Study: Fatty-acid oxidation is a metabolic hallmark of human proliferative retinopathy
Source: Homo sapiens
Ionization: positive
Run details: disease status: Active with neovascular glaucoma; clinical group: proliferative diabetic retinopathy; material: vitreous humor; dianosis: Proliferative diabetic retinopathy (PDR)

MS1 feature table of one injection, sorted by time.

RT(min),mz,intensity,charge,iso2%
12.66,217.107,6.8e5,-,-
12.73,141.959,1.5e6,-,-
12.74,125.986,1.4e6,-,-
12.77,214.084,1.1e5,-,-
12.83,125.986,1.3e6,-,-
12.84,84.960,4.0e5,-,-
12.86,141.959,1.4e6,-,-
12.86,125.986,1.3e6,-,-
12.88,141.959,1.6e6,-,-
12.93,141.000,1.0e6,-,-
12.96,141.959,1.7e6,-,-
12.97,125.986,1.3e6,-,-
12.98,217.107,7.7e5,-,-
12.98,173.081,1.0e5,-,-
12.99,214.085,1.2e5,-,-
13.03,217.107,6.8e5,-,-
13.08,141.000,1.0e6,-,-
13.08,216.085,8.0e5,-,-
13.12,195.123,2.0e5,-,-
13.16,125.986,1.3e6,-,-
13.17,141.959,1.7e6,-,-
13.18,217.107,6.7e5,-,-
13.25,217.107,7.4e5,-,-
13.33,214.084,1.3e5,-,-
13.33,214.085,1.1e5,-,-
13.33,173.081,1.0e5,-,-
13.42,217.107,6.9e5,-,-
13.43,141.959,1.8e6,-,-
13.43,118.065,6.4e5,-,-
13.43,113.964,3.6e5,-,-
13.52,173.081,9.3e4,-,-
13.54,214.094,1.2e5,-,-
13.55,217.107,7.5e5,-,-
13.55,149.023,6.6e5,-,-
13.55,214.095,1.4e5,-,-
13.57,100.076,3.8e5,-,-
13.57,214.084,1.2e5,-,-
13.60,217.107,7.0e5,-,-
13.72,214.084,1.3e5,-,-
13.73,214.085,1.1e5,-,-
13.74,173.081,9.4e4,-,-
13.77,214.095,1.4e5,-,-
13.81,125.986,1.3e6,-,-
13.88,141.000,1.0e6,-,-
13.88,217.107,7.2e5,-,-
13.88,149.023,7.1e5,-,-
13.88,195.102,2.2e5,-,-
13.89,144.982,8.7e5,-,-
13.90,118.065,6.5e5,-,-
13.92,171.149,1.4e6,-,-
13.92,125.986,1.2e6,-,-
13.93,216.085,7.6e5,-,-
13.93,113.964,3.8e5,-,-
13.94,214.084,1.1e5,-,-
13.97,125.986,1.2e6,-,-
13.97,217.107,6.7e5,-,-
13.98,214.084,1.1e5,-,-
14.03,214.084,1.2e5,-,-
14.08,141.000,9.7e5,-,-
14.11,144.982,7.8e5,-,-
14.12,217.107,6.7e5,-,-
14.12,214.084,1.5e5,-,-
14.13,173.081,9.2e4,-,-
14.14,141.000,9.6e5,-,-
14.18,216.085,7.2e5,-,-
14.23,173.081,9.2e4,-,-
14.27,214.084,1.1e5,-,-
14.28,141.000,9.9e5,-,-
14.28,217.107,7.2e5,-,-
14.30,118.065,6.1e5,-,-
14.33,125.986,1.2e6,-,-
14.33,118.065,5.9e5,-,-
14.37,141.000,9.6e5,-,-
14.40,125.986,1.3e6,-,-
14.40,216.085,7.5e5,-,-
14.40,100.076,3.9e5,-,-
14.41,141.000,1.0e6,-,-
14.41,149.023,6.6e5,-,-
14.41,195.102,2.0e5,-,-
14.44,214.085,1.0e5,-,-
14.50,125.986,1.2e6,-,-
14.52,173.081,9.2e4,-,-
14.54,125.986,1.2e6,-,-
14.55,141.000,1.0e6,-,-
14.57,217.107,7.3e5,-,-
14.58,214.084,1.5e5,-,-
14.64,125.986,1.2e6,-,-
14.71,100.076,4.0e5,-,-
14.72,214.084,1.2e5,-,-
14.78,217.107,7.1e5,-,-
14.80,84.960,3.7e5,-,-
14.83,125.986,1.3e6,-,-
14.85,217.107,7.4e5,-,-
14.86,173.081,9.8e4,-,-
14.87,214.095,1.4e5,-,-
14.91,125.986,1.2e6,-,-
14.95,125.986,1.2e6,-,-
14.97,217.107,6.9e5,-,-
15.08,173.081,9.1e4,-,-
15.12,217.107,6.7e5,-,-
15.21,141.000,1.0e6,-,-
15.21,216.085,8.0e5,-,-
15.21,217.107,6.7e5,-,-
15.22,214.084,1.3e5,-,-
15.25,125.986,1.2e6,-,-
15.35,125.986,1.2e6,-,-
15.36,217.107,6.6e5,-,-
15.40,214.084,1.5e5,-,-
15.42,217.107,7.1e5,-,-
15.42,149.023,6.7e5,-,-
15.42,214.094,1.1e5,-,-
15.46,125.986,1.2e6,-,-
15.52,125.986,1.3e6,-,-
15.54,214.084,1.1e5,-,-
15.57,214.085,9.9e4,-,-
15.59,173.081,9.7e4,-,-
15.67,217.107,7.4e5,-,-
15.72,214.084,1.2e5,-,-
15.74,125.986,1.2e6,-,-
15.74,141.000,1.0e6,-,-
15.80,217.107,7.2e5,-,-
15.80,214.085,1.1e5,-,-
15.85,217.107,6.9e5,-,-
15.93,149.023,6.9e5,-,-
